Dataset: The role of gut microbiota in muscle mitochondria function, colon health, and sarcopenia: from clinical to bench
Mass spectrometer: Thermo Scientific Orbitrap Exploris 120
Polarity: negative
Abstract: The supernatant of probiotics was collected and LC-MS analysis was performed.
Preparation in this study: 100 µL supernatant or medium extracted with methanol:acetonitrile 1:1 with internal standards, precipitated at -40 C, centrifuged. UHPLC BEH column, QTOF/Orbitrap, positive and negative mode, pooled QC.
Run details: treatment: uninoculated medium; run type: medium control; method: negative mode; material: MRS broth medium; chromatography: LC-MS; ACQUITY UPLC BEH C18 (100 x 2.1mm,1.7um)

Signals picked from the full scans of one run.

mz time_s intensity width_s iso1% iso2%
364.1 231 1.7e6 3 - -
376.1 231 1.7e6 3 17 -
359.2 231 1.5e6 3 16 -
420.2 231 1.5e6 10 - -
248.1 231 1.3e6 3 - -
435.2 231 1.3e6 3 19 -
249.1 231 8.9e5 3 - -
442.2 231 7.9e5 3 - -
232.1 231 6.3e5 6 - -
549.2 231 6.2e5 3 - -
479.2 231 5.5e5 4 - -
273.1 231 5.2e5 5 - -
600.3 231 5.2e5 3 - -
481.2 231 4.8e5 3 - -
970.4 231 4.8e5 3 52 -
234.1 231 4.6e5 14 - -
448.2 231 3.5e5 5 - -
704.3 231 3.5e5 3 - -
795.4 231 3.4e5 8 46 -
230.1 231 3.3e5 4 - -
632.3 231 3.2e5 3 - -
301.1 231 2.8e5 6 - -
522.2 231 2.7e5 5 - -
472.2 231 2.6e5 3 - -
324.1 231 2.5e5 3 - -
454.2 231 2.4e5 7 - -
277.1 231 2.3e5 6 - -
335.1 231 2.2e5 3 - -
570.3 231 2.2e5 3 - -
462.2 231 2.0e5 5 - -
272.1 231 1.8e5 5 - -
650.3 231 1.7e5 5 - -
579.2 231 1.6e5 7 - -
456.2 231 1.6e5 12 - -
491.2 231 1.5e5 6 - -
469.2 231 1.5e5 3 - -
446.2 231 1.5e5 9 - -
582.2 231 1.3e5 3 - -
835.4 231 1.2e5 3 - -
515.2 231 1.1e5 3 - -
728.3 231 8.0e4 5 - -
286.1 232 1.6e6 3 - -
332.1 232 1.6e6 3 13 -
321.1 232 1.4e6 3 11 -
152.1 232 1.3e6 3 - -
362.1 232 1.3e6 3 - -
224.1 232 1.2e6 3 - -
314.1 232 1.2e6 3 - -
168.0 232 1.2e6 4 - -
345.1 232 1.1e6 3 - -
487.2 232 1.1e6 3 - -
148.0 232 1.1e6 3 - -
250.1 232 1.0e6 4 - -
246.1 232 9.1e5 6 - -
260.1 232 6.8e5 3 - -
389.2 232 6.3e5 6 - -
204.1 232 6.3e5 7 - -
255.2 232 5.8e5 13 - -
413.1 232 5.8e5 3 - -
508.2 232 5.6e5 5 25 -
253.1 232 5.2e5 3 - -
308.1 232 5.2e5 3 - -
165.0 232 5.2e5 7 - -
535.2 232 5.0e5 9 - -
634.8 232 5.0e5 3 31 -
344.1 232 4.8e5 2 - -
429.2 232 4.5e5 3 - -
615.3 232 3.9e5 3 - -
264.1 232 3.8e5 5 - -
815.4 232 3.4e5 3 - -
663.3 232 3.3e5 3 32 -
337.1 232 3.1e5 3 - -
207.1 232 2.9e5 4 - -
412.2 232 2.8e5 3 - -
399.1 232 2.8e5 3 - -
313.1 232 2.6e5 3 - -
504.2 232 2.6e5 5 - -
236.1 232 2.6e5 13 - -
814.9 232 2.6e5 3 - -
457.2 232 2.5e5 7 - -
544.3 232 2.1e5 5 - -
501.2 232 2.1e5 3 - -
561.2 232 2.0e5 6 - -
330.1 232 1.7e5 7 - -
354.1 232 1.7e5 5 - -
531.2 232 1.1e5 8 - -
588.3 232 1.1e5 3 - -
773.3 232 9.7e4 5 - -
659.3 232 6.8e4 5 - -
556.2 232 1.5e6 3 18 8
473.1 232 1.4e6 5 - -
218.1 232 1.4e6 4 17 23
193.0 232 1.4e6 3 - -
433.2 232 1.4e6 4 - -
536.2 232 1.1e6 3 19 -
375.1 232 1.1e6 3 - -
416.2 232 1.0e6 3 - -
478.2 232 9.9e5 3 - -
464.2 232 7.8e5 5 - -
405.2 232 6.4e5 2 - -
320.1 232 5.4e5 3 - -
443.2 232 4.1e5 4 - -
199.1 232 4.1e5 5 - -
278.1 232 3.9e5 5 - -
185.1 232 3.5e5 4 - -
318.1 232 3.5e5 10 - -
205.0 232 3.0e5 5 - -
458.2 232 2.7e5 5 - -
551.2 232 2.3e5 7 - -
298.1 232 1.8e5 4 - -
372.2 232 1.8e5 8 - -
386.2 232 1.6e5 4 - -
576.2 232 1.5e5 6 - -
681.3 232 1.5e5 6 - -
495.2 232 1.3e5 13 - -
574.3 232 1.3e5 9 - -
291.1 232 1.1e5 3 - -
167.0 232 1.1e5 8 - -
424.2 232 1.0e5 5 - -
200.1 233 7.9e5 3 - -
584.3 233 6.6e5 3 - -
229.0 233 6.4e5 3 - -
387.1 233 6.0e5 5 - -
583.3 233 5.2e5 3 - -
276.1 233 5.1e5 9 - -
518.2 233 3.2e5 4 - -
510.1 233 3.1e5 2 - -
819.4 233 2.8e5 7 34 -
711.4 233 2.1e5 6 - -
606.2 233 1.7e5 4 - -
499.2 233 1.4e5 4 - -
635.2 234 1.1e6 3 23 -
585.2 234 1.0e6 3 - -
608.2 234 8.3e5 3 28 -
547.1 234 7.8e5 3 42 -
559.2 234 4.8e5 3 - -
502.1 234 4.5e5 3 42 -
592.2 234 3.7e5 5 - -
761.3 234 3.6e5 3 47 -
459.2 234 3.3e5 4 - -
569.2 234 3.1e5 3 - -
225.1 234 3.0e5 5 - -
415.2 234 2.7e5 8 - -
503.7 234 2.5e5 4 - -
545.2 234 2.3e5 5 - -
634.3 234 1.7e5 9 - -
671.8 234 1.7e5 5 - -
297.2 234 1.2e5 7 - -
96.0 234 1.0e5 32 - -
656.3 234 8.5e4 7 - -
741.3 234 8.0e4 5 - -
323.1 234 1.4e6 5 - -
71.0 234 1.4e6 7 - -
743.2 234 8.3e5 3 - -
589.2 234 8.3e5 3 - -
483.2 234 6.5e5 4 - -
665.2 234 5.9e5 3 20 -
287.1 234 5.1e5 4 - -
838.2 234 4.8e5 3 39 16
496.1 234 4.8e5 3 21 -
798.4 234 4.6e5 3 47 -
439.1 234 4.6e5 3 - -
460.2 234 4.6e5 5 - -
259.1 234 4.4e5 6 - -
294.1 234 2.9e5 5 - -
348.1 234 2.8e5 4 - -
736.3 234 2.6e5 3 - -
733.3 234 2.2e5 4 - -
748.3 234 1.7e5 5 - -
546.2 234 1.6e5 2 - -
668.2 234 1.5e5 3 - -
419.2 234 1.4e5 4 - -
126.0 234 1.1e5 4 - -
469.3 234 7.9e4 4 - -
605.2 234 6.9e4 5 - -
183.1 234 5.7e4 35 - -
364.1 235 1.5e6 3 - -
388.1 235 1.4e6 3 - -
560.3 235 5.7e5 3 - -
651.3 235 5.1e5 3 - -
465.2 235 4.9e5 6 - -
706.3 235 4.5e5 3 - -
749.3 235 3.9e5 3 - -
434.2 235 3.7e5 3 - -
614.3 235 3.3e5 3 - -
523.3 235 2.8e5 3 - -
578.2 235 2.7e5 3 - -
730.3 235 2.5e5 3 - -
622.2 235 1.9e5 7 - -
879.4 235 1.7e5 3 - -
203.1 236 7.2e5 7 - -
648.3 236 6.1e5 3 - -
646.3 236 6.1e5 3 30 -
629.8 236 5.4e5 3 - -
688.2 236 5.2e5 2 - -
331.2 236 4.9e5 9 - -
235.0 236 4.6e5 4 - -
300.1 236 4.1e5 3 - -
679.8 236 4.0e5 6 31 -
499.2 236 3.9e5 3 47 -
575.2 236 3.1e5 2 - -
206.0 236 2.8e5 8 - -
724.2 236 2.6e5 2 - -
428.2 236 2.4e5 3 - -
672.3 236 1.7e5 7 - -
452.2 236 1.7e5 3 - -
843.9 236 1.7e5 2 - -
843.4 236 1.4e5 3 - -
878.9 236 1.4e5 3 - -
505.2 236 1.3e5 5 - -
271.1 236 9.6e4 10 - -
505.2 236 9.3e4 10 - -
382.1 236 1.5e6 3 - -
627.3 236 9.1e5 6 - -
383.1 236 9.0e5 4 - -
304.5 236 8.8e5 3 - -
376.1 236 8.1e5 3 - -
494.2 236 5.0e5 5 - -
448.2 236 4.9e5 3 - -
610.1 236 4.5e5 3 - -
353.1 236 4.3e5 3 - -
432.7 236 4.0e5 3 - -
680.3 236 3.7e5 5 - -
237.0 236 2.9e5 6 - -
742.3 236 2.5e5 3 - -
344.1 236 2.0e5 3 - -
866.4 236 1.9e5 3 - -
786.4 236 1.7e5 5 - -
322.6 236 1.6e5 3 - -
372.2 236 1.5e5 3 - -
720.3 236 7.8e4 3 - -
587.1 237 1.2e6 3 11 -
431.1 237 1.1e6 4 24 -
600.3 237 6.6e5 3 - -
533.2 237 6.4e5 3 24 -
340.1 237 3.9e5 7 - -
461.2 237 3.0e5 3 - -
588.1 237 2.9e5 3 - -
398.7 237 2.7e5 3 - -
532.2 237 2.0e5 5 - -
571.2 237 2.0e5 6 - -
566.3 237 1.5e5 9 56 -
598.3 237 1.3e5 6 - -
869.9 237 1.1e5 3 - -
594.3 237 8.5e4 4 - -
515.2 237 8.1e4 7 - -
870.4 237 7.4e4 3 - -
650.3 238 1.5e6 3 - -
438.6 238 1.0e6 3 - -
650.8 238 9.1e5 3 - -
324.5 238 6.3e5 5 - -
738.3 238 4.4e5 4 - -
540.2 238 3.9e5 3 - -
229.0 238 3.5e5 3 - -
658.8 238 3.1e5 4 - -
110.0 238 2.9e5 7 - -
165.0 238 2.0e5 12 - -
597.3 238 1.9e5 3 - -
325.0 238 1.9e5 5 - -
86.0 238 1.5e5 3 - -
223.0 238 1.4e5 4 - -
355.1 238 1.2e5 5 - -
566.8 238 1.1e5 3 - -
196.0 238 1.1e5 3 - -
896.4 238 9.8e4 4 - -
516.2 238 9.2e4 17 - -
960.4 238 8.0e4 7 - -
822.9 238 7.0e4 4 - -
603.3 238 6.6e4 7 - -
277.1 238 5.5e4 3 - -
587.3 238 5.8e5 3 22 -
499.2 238 5.0e5 5 36 14
549.3 238 4.7e5 3 31 -
200.1 238 3.4e5 5 - -
658.3 238 3.4e5 3 25 -
189.0 238 3.0e5 5 - -
454.2 238 2.8e5 3 - -
385.1 238 2.4e5 3 - -
671.3 238 2.3e5 5 - -
878.1 238 1.8e5 3 - -
479.7 238 1.8e5 6 - -
652.8 238 1.7e5 3 - -
281.2 238 1.6e5 35 - -
531.3 238 1.5e5 4 - -
784.3 238 1.4e5 3 - -
634.8 238 1.2e5 3 - -
612.3 238 5.6e4 9 - -
459.2 239 5.7e5 3 - -
149.0 239 3.2e5 3 - -
377.1 239 3.2e5 3 - -
262.1 239 3.2e5 5 - -
371.1 239 2.8e5 3 - -
601.3 239 2.7e5 5 - -
718.3 239 2.4e5 3 - -
652.3 239 2.0e5 7 - -
386.0 239 1.6e5 3 - -
637.3 239 1.3e5 4 - -
611.8 239 1.3e5 3 - -
686.3 239 1.2e5 4 - -
596.3 239 8.7e4 5 - -
366.1 239 6.5e4 5 - -
629.3 240 1.5e6 3 32 -
580.3 240 6.3e5 3 25 -
314.1 240 6.0e5 3 - -
295.1 240 5.2e5 3 - -
727.3 240 5.1e5 3 - -
185.1 240 3.4e5 3 - -
283.3 240 3.2e5 11 - -
682.3 240 2.2e5 3 - -
159.0 240 2.0e5 7 - -
645.3 240 2.0e5 5 - -
716.3 240 1.9e5 5 - -
687.8 240 1.8e5 6 45 -
715.8 240 1.6e5 3 - -
712.3 240 1.5e5 3 37 -
307.1 240 1.3e5 3 - -
545.2 240 1.2e5 3 - -
530.2 240 1.2e5 7 - -
702.3 240 1.1e5 5 - -
662.8 240 1.1e5 6 - -
698.3 240 8.2e4 9 - -
705.3 240 8.0e4 4 - -
411.1 240 6.6e4 8 - -
420.2 240 1.1e6 4 23 -
243.1 240 1.1e6 3 - -
336.1 240 9.1e5 3 16 -
616.3 240 6.9e5 3 35 -
350.1 240 5.2e5 3 15 -
210.1 240 4.8e5 3 - -
272.1 240 4.6e5 3 - -
334.1 240 4.5e5 3 - -
450.2 240 4.0e5 5 20 -
249.1 240 3.4e5 3 - -
299.1 240 3.0e5 4 - -
679.3 240 1.8e5 11 - -
851.9 240 1.6e5 4 - -
851.4 240 1.4e5 4 - -
1086.5 240 1.1e5 4 59 -
511.7 240 1.0e5 3 - -
349.1 240 9.6e4 9 - -
785.3 240 9.6e4 7 - -
471.2 240 7.8e4 3 - -
614.3 240 6.3e4 3 - -
458.3 240 6.1e4 3 - -
166.1 240 5.3e4 5 - -
137.0 240 4.2e4 11 - -
766.3 241 1.4e6 3 40 -
766.8 241 1.3e6 3 13 -
406.2 241 1.1e6 3 - -
418.2 241 8.4e5 5 18 -
542.8 241 6.6e5 4 23 -
543.3 241 3.5e5 4 - -
688.3 241 3.5e5 3 - -
270.1 241 3.1e5 3 - -
211.0 241 2.2e5 3 - -
221.1 241 2.1e5 21 - -
434.2 241 2.0e5 7 - -
459.1 241 1.9e5 4 - -
512.2 241 1.7e5 2 - -
510.6 241 1.6e5 5 - -
933.4 241 1.6e5 3 - -
267.1 241 1.3e5 7 - -
269.1 241 1.3e5 5 - -
510.9 241 1.2e5 3 - -
895.9 241 1.1e5 5 - -
674.3 241 8.6e4 4 - -
529.2 242 1.1e6 3 23 -
886.9 242 8.6e5 3 51 -
489.2 242 8.0e5 3 24 -
316.1 242 6.9e5 4 - -
887.4 242 6.6e5 4 23 -
258.0 242 5.9e5 3 - -
445.2 242 4.8e5 6 - -
448.7 242 4.3e5 3 18 -
394.2 242 4.1e5 3 - -
362.1 242 3.5e5 6 - -
898.4 242 2.6e5 4 44 -
632.1 242 2.6e5 4 21 -
554.3 242 2.3e5 3 19 -
556.2 242 2.2e5 5 - -
472.2 242 2.1e5 4 - -
380.1 242 2.1e5 3 - -
610.3 242 2.0e5 3 - -
745.3 242 1.6e5 5 - -
789.9 242 1.5e5 3 - -
519.2 242 1.4e5 7 46 -
595.2 242 1.4e5 4 - -
480.2 242 1.2e5 11 - -
426.7 242 1.1e5 3 - -
356.1 242 1.0e5 5 - -
400.2 242 8.3e4 10 - -
269.2 242 8.1e4 10 - -
726.3 242 6.2e4 7 - -
808.4 242 5.4e4 7 - -
387.2 242 1.0e6 3 - -
202.0 242 9.6e5 3 - -
391.1 242 8.4e5 7 - -
374.2 242 7.3e5 7 - -
427.1 242 4.5e5 3 - -
586.2 242 3.3e5 3 - -
